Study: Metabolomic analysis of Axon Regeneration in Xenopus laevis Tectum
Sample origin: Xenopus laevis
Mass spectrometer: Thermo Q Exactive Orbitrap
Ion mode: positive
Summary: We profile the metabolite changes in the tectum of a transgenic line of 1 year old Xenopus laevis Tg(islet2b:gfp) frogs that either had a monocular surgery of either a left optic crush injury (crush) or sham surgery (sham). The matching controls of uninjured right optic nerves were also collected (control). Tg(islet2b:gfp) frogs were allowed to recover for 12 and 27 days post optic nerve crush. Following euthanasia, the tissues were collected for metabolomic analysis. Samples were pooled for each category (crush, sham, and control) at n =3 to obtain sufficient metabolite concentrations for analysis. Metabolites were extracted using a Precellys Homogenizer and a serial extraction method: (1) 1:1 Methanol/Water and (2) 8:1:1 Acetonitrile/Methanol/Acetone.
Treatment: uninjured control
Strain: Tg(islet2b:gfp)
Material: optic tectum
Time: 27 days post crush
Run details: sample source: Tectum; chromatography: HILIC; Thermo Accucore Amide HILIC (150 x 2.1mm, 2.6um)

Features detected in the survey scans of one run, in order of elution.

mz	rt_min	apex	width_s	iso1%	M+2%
576.409	14.13	3.0e5	4	28	-
141.138	14.13	2.9e5	4	-	-
182.190	14.13	2.8e5	4	-	-
685.391	14.13	2.6e5	4	35	-
342.336	14.13	2.5e5	4	-	-
94.065	14.13	2.5e5	4	-	-
337.146	14.13	2.5e5	4	-	-
308.242	14.13	2.5e5	4	16	-
296.243	14.13	2.5e5	4	-	-
302.284	14.13	2.4e5	4	-	-
331.208	14.13	2.4e5	4	14	-
202.180	14.13	2.4e5	4	-	-
240.180	14.13	2.4e5	4	-	-
365.156	14.13	2.3e5	4	-	-
330.315	14.13	2.3e5	4	-	-
344.227	14.13	2.3e5	4	-	-
300.201	14.13	2.3e5	4	-	-
348.325	14.13	2.3e5	5	13	-
314.304	14.13	2.2e5	4	16	-
255.156	14.13	2.1e5	4	-	-
349.182	14.13	2.1e5	4	-	-
108.081	14.13	2.1e5	4	-	-
388.253	14.13	2.1e5	4	-	-
205.191	14.13	2.1e5	4	-	-
409.182	14.13	2.0e5	4	-	-
146.980	14.13	2.0e5	4	-	-
729.417	14.13	2.0e5	4	33	-
493.312	14.13	2.0e5	4	-	-
664.461	14.13	2.0e5	4	60	-
144.138	14.13	2.0e5	4	-	-
150.127	14.13	2.0e5	4	-	-
186.185	14.13	2.0e5	4	-	-
581.365	14.13	1.9e5	4	-	-
226.951	14.13	1.9e5	4	-	-
118.086	14.13	1.9e5	4	-	-
537.338	14.13	1.9e5	4	-	-
160.133	14.13	1.9e5	4	-	-
509.286	14.13	1.9e5	4	24	-
254.284	14.13	1.8e5	4	-	-
104.107	14.18	1.6e6	7	-	-
75.100	14.23	1.6e6	3	-	-
118.123	14.23	1.5e6	5	-	-
125.107	14.23	1.4e6	5	8	-
95.061	14.23	1.3e6	3	-	-
100.112	14.23	1.2e6	3	-	-
296.294	14.23	1.2e6	5	-	-
116.107	14.23	9.3e5	5	-	-
153.138	14.23	7.8e5	5	-	-
130.159	14.23	7.7e5	5	-	-
144.982	14.23	7.7e5	6	-	-
97.076	14.23	5.8e5	3	-	-
81.045	14.23	5.3e5	3	-	-
261.130	14.23	5.3e5	5	-	-
597.338	14.23	5.3e5	5	25	-
119.118	14.23	5.2e5	5	-	-
277.113	14.23	4.8e5	5	-	-
89.116	14.23	4.8e5	3	-	-
318.278	14.23	4.4e5	5	-	-
553.312	14.23	4.4e5	5	35	-
123.079	14.23	4.3e5	3	-	-
270.278	14.23	4.2e5	5	-	-
101.108	14.23	4.1e5	3	-	-
114.128	14.23	3.9e5	5	-	-
685.391	14.23	3.9e5	5	38	-
94.065	14.23	3.7e5	3	-	-
318.291	14.23	3.7e5	5	-	-
108.081	14.23	3.6e5	3	-	-
365.156	14.23	3.4e5	5	-	-
321.130	14.23	3.2e5	5	-	-
664.461	14.23	3.1e5	5	-	-
388.253	14.23	3.0e5	5	-	-
349.182	14.23	3.0e5	5	-	-
409.182	14.23	2.9e5	5	-	-
493.312	14.23	2.8e5	7	-	-
361.365	14.23	2.8e5	5	-	-
202.180	14.23	2.8e5	7	-	-
348.325	14.23	2.7e5	6	-	-
300.201	14.23	2.7e5	6	-	-
537.338	14.23	2.6e5	7	23	-
254.284	14.23	2.5e5	6	-	-
160.133	14.23	2.4e5	5	-	-
729.417	14.23	2.4e5	5	40	-
122.096	14.23	2.4e5	5	-	-
581.365	14.23	2.3e5	8	-	-
193.181	14.23	2.3e5	5	-	-
277.104	14.23	2.2e5	6	-	-
320.294	14.23	2.2e5	6	-	-
86.096	14.23	2.2e5	4	-	-
310.273	14.23	2.1e5	8	-	-
200.200	14.23	2.1e5	5	-	-
71.074	14.23	2.0e5	6	-	-
127.131	14.23	1.9e5	6	-	-
116.143	14.23	1.8e5	5	-	-
212.149	14.23	1.8e5	5	-	-
128.143	14.23	1.8e5	6	-	-
79.990	14.25	1.5e6	4	-	-
308.242	14.25	3.4e5	6	-	-
186.185	14.25	2.4e5	5	-	-
371.091	14.25	2.3e5	6	-	-
228.268	14.25	2.0e5	5	-	-
324.150	14.28	1.6e6	6	23	-
360.361	14.28	1.2e6	6	-	-
217.104	14.28	1.1e6	6	-	-
155.144	14.28	1.1e6	6	-	-
263.088	14.28	1.1e6	6	-	-
353.144	14.28	1.1e6	6	31	-
312.289	14.28	8.9e5	6	18	-
139.123	14.28	8.6e5	6	-	-
313.198	14.28	7.7e5	6	-	-
215.125	14.28	6.8e5	6	-	-
346.309	14.28	6.7e5	7	22	-
305.156	14.28	6.5e5	7	-	-
641.365	14.28	6.4e5	6	-	-
576.409	14.28	6.0e5	7	-	-
196.206	14.28	5.8e5	6	16	-
620.435	14.28	5.5e5	6	-	-
141.138	14.28	5.5e5	6	-	-
193.133	14.28	5.1e5	6	10	-
337.145	14.28	5.0e5	6	-	-
532.383	14.28	4.9e5	6	-	-
158.154	14.28	4.8e5	6	-	-
280.299	14.28	4.7e5	6	-	-
331.208	14.28	4.6e5	7	-	-
255.156	14.28	4.5e5	6	-	-
342.336	14.28	4.4e5	7	16	-
240.180	14.28	4.4e5	6	-	-
296.242	14.28	4.2e5	6	-	-
314.304	14.28	4.1e5	6	-	-
182.190	14.28	4.1e5	6	-	-
330.315	14.28	3.9e5	7	19	-
509.286	14.28	3.7e5	7	-	-
488.357	14.28	3.7e5	6	-	-
146.980	14.28	3.7e5	6	-	-
344.227	14.28	3.5e5	6	-	-
284.206	14.28	3.5e5	7	-	-
302.283	14.28	3.5e5	6	-	-
172.169	14.28	3.4e5	7	-	-
205.191	14.28	3.2e5	6	-	-
150.127	14.28	3.1e5	6	-	-
336.273	14.28	3.1e5	7	-	-
118.086	14.28	3.1e5	6	-	-
708.488	14.28	3.0e5	8	-	-
204.178	14.28	3.0e5	7	-	-
297.297	14.28	2.9e5	7	-	-
127.123	14.28	2.8e5	7	-	-
389.177	14.28	2.8e5	7	-	-
226.951	14.28	2.7e5	7	-	-
453.208	14.28	2.6e5	7	-	-
294.278	14.28	2.5e5	7	-	-
87.092	14.28	2.4e5	6	-	-
432.279	14.28	2.4e5	8	-	-
250.201	14.28	2.4e5	6	-	-
233.078	14.28	2.3e5	7	-	-
214.216	14.28	2.3e5	7	-	-
144.138	14.28	2.3e5	8	-	-
222.169	14.28	2.1e5	7	-	-
136.112	14.28	2.0e5	9	-	-
228.232	14.28	2.0e5	8	-	-
328.232	14.28	1.9e5	9	-	-
132.003	14.28	1.8e5	7	-	-
328.320	14.28	1.8e5	6	-	-
111.092	14.39	1.8e6	4	6	-
88.112	14.39	1.7e6	3	-	-
304.299	14.39	1.7e6	3	21	-
203.175	14.39	1.5e6	3	12	-
273.166	14.39	1.3e6	4	15	-
300.325	14.39	1.3e6	3	23	-
256.299	14.39	1.3e6	3	12	-
132.102	14.39	1.3e6	4	8	-
324.150	14.39	1.2e6	3	19	-
296.294	14.39	8.4e5	4	19	-
217.104	14.39	7.9e5	4	-	-
360.361	14.39	7.8e5	3	26	-
116.107	14.39	7.2e5	4	-	-
263.088	14.39	6.6e5	3	17	-
353.144	14.39	6.5e5	4	25	-
139.123	14.39	6.0e5	4	-	-
313.197	14.39	5.5e5	4	-	-
144.982	14.39	5.4e5	4	-	-
130.159	14.39	5.1e5	4	-	-
215.125	14.39	5.0e5	3	-	-
153.138	14.39	4.9e5	4	-	-
141.138	14.39	4.2e5	4	-	-
261.130	14.39	4.1e5	3	-	-
118.086	14.39	4.1e5	4	-	-
312.289	14.39	4.0e5	4	-	-
346.309	14.39	4.0e5	4	20	-
193.133	14.39	3.9e5	4	-	-
305.156	14.39	3.9e5	4	-	-
240.180	14.39	3.8e5	6	-	-
205.190	14.39	3.8e5	4	-	-
277.113	14.39	3.7e5	4	13	-
158.154	14.39	3.7e5	4	-	-
196.205	14.39	3.7e5	4	-	-
532.383	14.39	3.5e5	3	33	-
337.145	14.39	3.5e5	6	-	-
597.338	14.39	3.4e5	3	-	-
296.242	14.39	2.9e5	5	-	-
664.461	14.39	2.9e5	4	-	-
576.409	14.39	2.9e5	3	44	-
